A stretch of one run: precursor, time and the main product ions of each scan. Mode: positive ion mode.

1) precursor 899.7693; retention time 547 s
m/z 899.767 [100] 615.497 [21] 617.513 [16] 881.758 [14] 605.550 [13] 882.750 [11] 601.518 [7] 599.502 [6] 602.521 [3] 600.506 [3].

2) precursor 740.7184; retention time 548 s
m/z 522.451 [100] 521.448 [94] 519.437 [86] 523.455 [80] 439.376 [70] 442.388 [42] 441.385 [40] 547.468 [39] 491.407 [37] 520.443 [27].

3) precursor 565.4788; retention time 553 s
m/z 565.483 [100] 371.054 [13] 195.036 [5] 372.059 [2] 301.142 [2] 329.007 [2] 547.470 [2] 299.128 [2] 281.118 [1] 281.245 [1].

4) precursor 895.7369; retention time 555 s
m/z 895.734 [100] 613.483 [21] 615.499 [11] 601.520 [9] 603.535 [6] 277.217 [4] 639.496 [3] 611.467 [2] 892.888 [1] 575.503 [1].

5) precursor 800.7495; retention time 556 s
m/z 800.744 [100] 782.737 [30] 520.507 [29] 522.522 [15] 518.491 [14] 538.518 [11] 544.507 [6] 536.503 [5] 540.533 [5] 577.508 [4].

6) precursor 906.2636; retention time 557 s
m/z 906.256 [100] 871.729 [82] 633.501 [64] 615.495 [56] 579.527 [53] 577.517 [48] 578.521 [45] 575.501 [40] 589.479 [40] 591.494 [38].

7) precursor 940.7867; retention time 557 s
m/z 940.784 [100] 643.528 [19] 923.764 [18] 905.759 [16] 599.502 [13] 627.532 [6] 617.513 [5] 641.511 [5] 603.531 [5] 625.517 [5].

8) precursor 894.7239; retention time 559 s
m/z 894.724 [100] 859.765 [21] 603.526 [12] 577.512 [10] 602.522 [9] 576.507 [8] 579.525 [8] 578.522 [7] 877.775 [4] 605.541 [3].

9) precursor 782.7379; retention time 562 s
m/z 782.735 [100] 523.471 [60] 551.502 [18] 262.253 [14] 264.269 [12] 500.481 [10] 502.499 [8] 495.441 [5] 765.656 [2] 509.419 [2].

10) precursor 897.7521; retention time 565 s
m/z 897.749 [100] 615.496 [84] 603.533 [49] 277.217 [22] 613.482 [14] 617.512 [10] 179.144 [4] 641.512 [3] 894.900 [2] 339.290 [2].

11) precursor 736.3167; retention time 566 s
m/z 519.438 [100] 439.375 [76] 463.376 [32] 701.578 [27] 491.409 [27] 463.454 [23] 575.497 [22] 547.471 [21] 437.365 [18] 521.455 [17].

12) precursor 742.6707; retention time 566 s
m/z 742.671 [100] 524.465 [19] 525.468 [18] 523.460 [15] 468.403 [12] 469.409 [10] 496.434 [9] 442.386 [9] 467.400 [9] 441.384 [8].

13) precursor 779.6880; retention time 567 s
m/z 779.686 [100] 59.064 [19] 547.469 [18] 519.438 [17] 467.407 [16] 521.454 [12] 575.500 [11] 493.422 [11] 465.391 [11] 491.407 [10].

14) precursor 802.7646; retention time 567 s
m/z 520.509 [100] 784.753 [73] 522.524 [67] 505.425 [47] 538.520 [42] 507.441 [29] 540.535 [26] 546.525 [25] 599.503 [24] 785.664 [22].

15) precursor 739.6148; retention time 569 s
m/z 522.459 [100] 466.397 [67] 494.428 [50] 440.381 [50] 521.456 [42] 465.393 [41] 439.378 [36] 550.490 [34] 524.475 [33] 468.412 [26].

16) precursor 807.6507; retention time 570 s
m/z 807.650 [100] 769.628 [19] 59.064 [10] 790.668 [5] 496.445 [3] 562.454 [3] 467.406 [3] 578.522 [2] 547.468 [2] 60.083 [2].

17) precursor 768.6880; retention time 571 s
m/z 768.687 [100] 470.418 [11] 469.415 [11] 494.419 [9] 550.481 [8] 522.452 [8] 579.517 [8] 551.486 [8] 468.409 [7] 578.513 [7].

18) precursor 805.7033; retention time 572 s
m/z 805.703 [100] 59.064 [20] 493.421 [14] 573.484 [12] 519.438 [12] 601.516 [12] 491.406 [11] 545.455 [10] 547.470 [9] 575.498 [8].

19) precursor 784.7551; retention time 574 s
m/z 784.751 [100] 264.268 [20] 502.497 [16] 262.252 [11] 500.480 [8] 528.512 [2] 280.263 [2] 236.237 [1] 504.513 [1] 184.073 [1].

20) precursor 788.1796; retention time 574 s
m/z 264.268 [100] 534.524 [94] 184.072 [75] 603.527 [64] 262.250 [55] 506.491 [49] 502.492 [48] 565.517 [48] 515.407 [46] 784.675 [45].

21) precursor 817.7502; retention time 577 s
m/z 600.504 [100] 520.442 [97] 519.438 [81] 800.681 [69] 522.458 [68] 599.501 [64] 518.427 [61] 546.458 [57] 521.453 [52] 517.424 [46].

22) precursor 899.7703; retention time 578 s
m/z 899.763 [100] 615.496 [52] 605.548 [48] 617.512 [45] 277.216 [20] 643.526 [6] 179.143 [5] 603.533 [4] 589.480 [3] 619.527 [2].

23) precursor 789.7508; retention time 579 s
m/z 789.749 [100] 495.437 [63] 523.468 [57] 467.407 [56] 211.205 [13] 551.499 [11] 183.174 [9] 239.236 [9] 507.492 [7] 575.503 [7].

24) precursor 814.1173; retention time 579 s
m/z 800.743 [100] 534.522 [77] 797.658 [57] 519.444 [54] 597.484 [50] 517.425 [50] 575.507 [43] 467.408 [42] 591.533 [39] 493.428 [39].

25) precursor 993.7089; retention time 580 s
m/z 195.036 [100] 951.789 [30] 976.795 [14] 958.833 [6] 647.500 [6] 671.513 [5] 771.647 [5] 849.682 [5] 648.520 [4] 116.970 [4].

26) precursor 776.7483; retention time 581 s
m/z 520.508 [100] 776.746 [97] 538.518 [35] 300.291 [9] 282.280 [7] 548.539 [5] 549.484 [4] 521.453 [4] 467.406 [3] 493.422 [3].

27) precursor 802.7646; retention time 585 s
m/z 802.761 [100] 520.508 [67] 564.533 [15] 546.524 [8] 538.519 [8] 575.497 [7] 547.466 [6] 495.435 [6] 519.436 [6] 521.451 [5].

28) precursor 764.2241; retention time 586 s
m/z 467.408 [100] 547.472 [78] 519.441 [62] 491.405 [60] 575.503 [51] 579.526 [32] 465.392 [26] 549.484 [25] 493.423 [20] 577.513 [18].

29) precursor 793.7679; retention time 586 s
m/z 576.503 [100] 520.441 [87] 496.441 [84] 548.472 [83] 495.438 [77] 519.437 [74] 575.499 [73] 494.426 [58] 522.457 [55] 547.469 [45].

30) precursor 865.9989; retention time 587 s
m/z 592.499 [100] 848.740 [65] 578.519 [52] 552.506 [37] 551.500 [32] 591.496 [30] 579.530 [29] 851.693 [27] 605.537 [20] 577.509 [19].

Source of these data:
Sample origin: Homo sapiens
Study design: Lipidomics of subcutaneous white adipose tissue biopsies from patients carrying different hormone-sensitive lipase (HSL) variants. The design compares wild type, heterozygous and knockout HSL carriers.
Method: QTOF positive mode
Material: white subcutaneous adipose tissue
Title: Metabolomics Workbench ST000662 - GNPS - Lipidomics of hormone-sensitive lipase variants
